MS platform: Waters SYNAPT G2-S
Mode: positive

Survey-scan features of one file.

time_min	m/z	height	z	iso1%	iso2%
9.96	203.175	2.2e2	-	-	-
9.96	267.154	2.1e2	-	-	-
9.96	114.084	2.0e2	-	-	-
9.96	299.111	1.9e2	-	-	-
9.96	163.069	1.9e2	-	-	-
9.96	207.170	1.8e2	-	-	-
9.96	554.232	1.8e2	-	-	-
9.96	105.947	1.7e2	-	-	-
9.96	331.210	1.4e2	-	-	-
9.98	118.059	3.6e2	-	-	-
9.98	413.270	3.6e2	-	-	-
9.98	149.016	2.6e2	-	-	-
9.98	163.143	2.0e2	-	-	-
9.98	673.306	1.8e2	-	-	-
9.98	170.090	1.7e2	-	-	-
9.98	89.932	1.4e2	-	-	-
9.98	343.210	1.3e2	-	-	-
9.98	195.908	1.2e2	-	-	-
10.01	225.146	4.4e2	-	-	-
10.01	250.179	3.7e2	-	-	-
10.01	233.076	3.3e2	-	-	-
10.01	321.260	2.9e2	-	-	-
10.01	504.282	2.8e2	-	-	-
10.01	203.101	2.6e2	-	-	-
10.01	279.157	2.4e2	-	-	-
10.01	345.202	2.3e2	-	-	-
10.01	156.885	1.9e2	-	-	-
10.01	284.294	1.4e2	-	-	-
10.01	114.958	1.2e2	-	-	-
10.01	125.101	1.1e2	-	-	-
10.03	361.178	2.9e2	-	-	-
10.03	199.175	2.7e2	-	-	-
10.03	135.110	2.6e2	-	-	-
10.03	213.106	2.5e2	-	-	-
10.03	92.959	1.9e2	-	-	-
10.03	97.984	1.7e2	-	-	-
10.03	192.139	1.7e2	-	-	-
10.05	221.150	4.2e2	-	-	-
10.05	269.096	3.8e2	-	-	-
10.05	381.253	3.3e2	-	-	-
